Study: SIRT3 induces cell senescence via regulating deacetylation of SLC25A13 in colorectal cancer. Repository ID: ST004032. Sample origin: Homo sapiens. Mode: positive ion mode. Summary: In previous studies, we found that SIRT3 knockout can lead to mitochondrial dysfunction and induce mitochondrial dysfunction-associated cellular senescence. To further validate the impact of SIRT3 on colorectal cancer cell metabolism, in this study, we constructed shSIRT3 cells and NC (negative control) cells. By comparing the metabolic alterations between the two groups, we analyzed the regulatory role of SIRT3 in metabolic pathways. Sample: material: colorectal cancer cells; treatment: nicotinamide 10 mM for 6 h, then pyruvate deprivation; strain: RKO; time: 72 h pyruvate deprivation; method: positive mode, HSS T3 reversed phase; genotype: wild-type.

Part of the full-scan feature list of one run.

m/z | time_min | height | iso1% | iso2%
114.073 | 5.49 | 1.1e6 | - | -
182.984 | 5.50 | 5.0e6 | - | -
118.942 | 5.50 | 2.7e6 | - | -
136.953 | 5.50 | 2.6e6 | - | -
192.979 | 5.50 | 8.9e5 | - | -
149.940 | 5.50 | 6.9e5 | - | -
139.963 | 5.50 | 6.1e5 | - | -
157.973 | 5.50 | 5.0e5 | - | -
111.968 | 5.50 | 4.9e5 | - | -
97.969 | 5.50 | 3.1e5 | - | -
294.153 | 5.58 | 8.4e5 | 15 | -
664.113 | 5.59 | 2.1e6 | 26 | -
542.066 | 5.59 | 5.1e5 | - | -
362.084 | 5.62 | 8.4e5 | - | -
184.985 | 5.64 | 3.2e6 | - | -
108.958 | 5.64 | 1.2e6 | - | -
382.018 | 5.64 | 3.0e5 | - | -
107.950 | 5.65 | 2.7e6 | - | -
118.967 | 5.65 | 6.7e5 | - | -
105.935 | 5.67 | 3.1e5 | - | -
359.016 | 5.68 | 1.2e6 | 39 | -
362.154 | 5.68 | 6.5e5 | - | -
180.101 | 5.68 | 3.4e5 | - | -
84.084 | 5.74 | 3.3e5 | - | -
182.984 | 5.77 | 3.8e6 | 6 | -
118.942 | 5.77 | 2.8e6 | - | -
136.953 | 5.77 | 2.6e6 | - | -
149.940 | 5.77 | 5.5e5 | - | -
139.963 | 5.77 | 5.3e5 | - | -
164.947 | 5.77 | 4.6e5 | - | -
142.961 | 5.77 | 3.1e5 | - | -
180.989 | 5.77 | 3.0e5 | - | -
192.979 | 5.79 | 6.1e5 | - | -
88.953 | 5.79 | 3.9e5 | - | -
131.929 | 5.79 | 3.1e5 | - | -
162.058 | 5.85 | 4.2e5 | - | -
204.122 | 5.85 | 4.0e5 | - | -
216.086 | 5.92 | 4.2e5 | - | -
366.131 | 5.94 | 3.0e5 | - | -
351.526 | 5.95 | 6.2e5 | - | -
333.537 | 5.97 | 1.4e6 | 18 | -
326.055 | 5.97 | 6.0e5 | 38 | -
335.041 | 5.97 | 5.3e5 | - | -
635.138 | 5.97 | 3.0e5 | - | -
115.039 | 5.98 | 1.5e6 | - | -
666.067 | 5.98 | 7.8e5 | 60 | -
307.106 | 5.98 | 4.4e5 | - | -
129.091 | 5.98 | 3.7e5 | - | -
269.565 | 5.98 | 3.0e5 | - | -
298.569 | 6.00 | 7.5e5 | 26 | -
87.081 | 6.01 | 2.7e6 | - | -
76.770 | 6.01 | 4.0e5 | - | -
484.114 | 6.03 | 1.4e6 | 19 | -
311.542 | 6.03 | 9.7e5 | 33 | -
275.566 | 6.03 | 9.7e5 | - | -
246.132 | 6.03 | 8.6e5 | - | -
96.841 | 6.03 | 6.0e5 | - | -
702.043 | 6.03 | 3.4e5 | - | -
264.143 | 6.04 | 2.8e6 | - | -
364.063 | 6.04 | 6.9e5 | - | -
639.612 | 6.04 | 5.9e5 | 60 | -
307.058 | 6.04 | 5.2e5 | - | -
152.056 | 6.06 | 4.2e6 | - | -
307.067 | 6.06 | 1.4e6 | - | -
334.041 | 6.06 | 1.2e6 | - | -
339.055 | 6.06 | 3.9e5 | - | -
311.122 | 6.09 | 4.0e5 | - | -
193.108 | 6.10 | 5.2e5 | - | -
298.113 | 6.10 | 4.8e5 | - | -
202.070 | 6.10 | 3.7e5 | - | -
265.146 | 6.12 | 3.9e5 | - | -
79.018 | 6.13 | 5.2e5 | - | -
287.220 | 6.16 | 3.8e5 | - | -
177.991 | 6.18 | 7.1e5 | - | -
163.964 | 6.18 | 3.2e5 | - | -
148.976 | 6.19 | 2.2e6 | - | -
176.971 | 6.19 | 1.7e6 | - | -
130.966 | 6.19 | 1.4e6 | - | -
146.961 | 6.19 | 1.3e6 | - | -
89.940 | 6.19 | 8.6e5 | - | -
143.958 | 6.19 | 6.2e5 | - | -
156.965 | 6.19 | 4.7e5 | - | -
303.882 | 6.19 | 3.0e5 | - | -
175.976 | 6.21 | 6.8e5 | - | -
100.112 | 6.21 | 4.6e5 | - | -
117.934 | 6.21 | 3.6e5 | - | -
118.942 | 6.24 | 2.1e6 | - | -
136.953 | 6.24 | 1.8e6 | - | -
192.979 | 6.25 | 4.8e5 | - | -
149.940 | 6.25 | 4.5e5 | - | -
157.973 | 6.25 | 3.9e5 | - | -
125.986 | 6.25 | 3.3e5 | - | -
88.023 | 6.27 | 3.4e5 | - | -
172.096 | 6.28 | 5.7e5 | - | -
102.055 | 6.43 | 3.2e6 | - | -
115.039 | 6.48 | 3.6e6 | - | -
195.064 | 6.54 | 7.0e5 | - | -
152.056 | 6.57 | 5.1e6 | - | -
84.960 | 6.57 | 7.7e5 | - | -
115.075 | 6.57 | 5.4e5 | - | -
85.029 | 6.67 | 2.9e6 | - | -
87.044 | 6.67 | 2.0e6 | - | -
116.042 | 6.67 | 4.4e5 | - | -
284.097 | 6.71 | 4.8e6 | 11 | -
297.081 | 6.71 | 5.0e5 | - | -
142.961 | 6.74 | 4.0e5 | - | -
202.015 | 6.74 | 3.2e5 | - | -
131.929 | 6.74 | 3.1e5 | - | -
127.111 | 6.76 | 7.7e5 | - | -
211.205 | 6.76 | 3.7e5 | - | -
115.075 | 6.77 | 5.9e5 | - | -
220.063 | 6.79 | 1.1e6 | - | -
162.075 | 6.82 | 4.6e5 | - | -
112.050 | 6.83 | 2.6e6 | 7 | -
258.107 | 6.83 | 2.2e6 | 11 | -
323.062 | 6.97 | 5.7e5 | - | -
91.057 | 7.00 | 1.2e6 | - | -
201.065 | 7.00 | 7.7e5 | 22 | -
170.092 | 7.01 | 7.0e5 | - | -
115.075 | 7.01 | 5.3e5 | - | -
193.067 | 7.03 | 5.0e6 | 16 | -
385.127 | 7.04 | 1.7e6 | 16 | -
170.065 | 7.04 | 1.5e6 | - | -
198.086 | 7.04 | 5.2e5 | - | -
271.225 | 7.07 | 4.1e5 | - | -
189.122 | 7.07 | 3.6e5 | - | -
187.096 | 7.07 | 3.1e5 | - | -
115.075 | 7.12 | 5.2e5 | - | -
97.101 | 7.19 | 1.0e6 | - | -
151.061 | 7.24 | 5.4e5 | - | -
188.127 | 7.24 | 4.3e5 | - | -
107.049 | 7.25 | 2.0e6 | - | -
223.063 | 7.25 | 1.6e6 | - | -
79.055 | 7.25 | 1.4e6 | - | -
239.101 | 7.25 | 5.5e5 | - | -
445.118 | 7.25 | 4.4e5 | - | -
115.075 | 7.27 | 5.2e5 | - | -
111.117 | 7.28 | 1.1e6 | - | -
97.065 | 7.28 | 8.1e5 | - | -
221.153 | 7.30 | 6.7e5 | - | -
204.122 | 7.31 | 3.3e5 | - | -
244.080 | 7.34 | 1.7e6 | 13 | -
278.086 | 7.34 | 7.5e5 | - | -
98.096 | 7.39 | 1.6e6 | - | -
153.127 | 7.39 | 7.0e5 | - | -
115.036 | 7.39 | 5.0e5 | - | -
139.038 | 7.39 | 4.6e5 | - | -
199.168 | 7.40 | 1.6e6 | - | -
140.070 | 7.42 | 5.5e5 | - | -
140.961 | 7.43 | 4.0e5 | - | -
104.107 | 7.45 | 2.1e6 | - | -
114.956 | 7.45 | 4.2e5 | - | -
116.972 | 7.46 | 1.6e6 | - | -
103.112 | 7.46 | 5.1e5 | - | -
186.980 | 7.48 | 1.3e6 | - | -
91.039 | 7.51 | 8.4e5 | - | -
76.048 | 7.52 | 7.7e5 | - | -
137.070 | 7.54 | 1.2e6 | - | -
115.075 | 7.55 | 5.7e5 | - | -
109.101 | 7.57 | 1.5e6 | - | -
269.210 | 7.57 | 3.6e5 | - | -
148.060 | 7.60 | 1.7e6 | - | -
147.076 | 7.61 | 6.1e5 | - | -
82.074 | 7.61 | 5.4e5 | - | -
98.984 | 7.64 | 2.9e6 | - | -
103.075 | 7.64 | 1.9e6 | 8 | -
132.076 | 7.70 | 3.5e6 | 5 | -
380.110 | 7.72 | 1.7e6 | - | -
160.075 | 7.72 | 1.1e6 | - | -
371.099 | 7.72 | 8.2e5 | - | -
366.131 | 7.72 | 5.6e5 | - | -
116.107 | 7.73 | 8.7e5 | - | -
257.246 | 7.75 | 3.2e5 | - | -
177.101 | 7.75 | 3.1e5 | - | -
114.066 | 7.76 | 2.9e6 | 6 | -
381.114 | 7.76 | 3.1e5 | - | -
220.038 | 7.78 | 3.4e5 | - | -
87.081 | 7.79 | 3.8e6 | - | -
137.132 | 7.81 | 3.2e6 | - | -
160.107 | 7.81 | 2.5e6 | 8 | -
219.173 | 7.81 | 4.4e5 | - | -
83.086 | 7.82 | 9.4e5 | - | -
143.081 | 7.82 | 5.6e5 | - | -
139.111 | 7.82 | 5.2e5 | - | -
105.070 | 7.82 | 5.0e5 | - | -
121.122 | 7.85 | 1.8e6 | 8 | 20
95.086 | 7.85 | 1.3e6 | - | -
117.091 | 7.85 | 1.0e6 | - | -
129.127 | 7.88 | 5.3e5 | - | -
135.116 | 7.88 | 3.1e5 | - | -
142.097 | 7.91 | 9.5e5 | - | -
185.984 | 7.91 | 4.3e5 | - | -
128.950 | 7.93 | 3.4e6 | - | -
101.060 | 7.93 | 1.9e6 | - | -
219.018 | 7.93 | 8.7e5 | - | -
102.099 | 7.93 | 5.0e5 | - | -
84.084 | 7.93 | 4.2e5 | - | -
201.007 | 7.94 | 2.9e6 | - | -
116.115 | 7.94 | 1.1e6 | - | -
100.084 | 7.94 | 9.6e5 | - | -
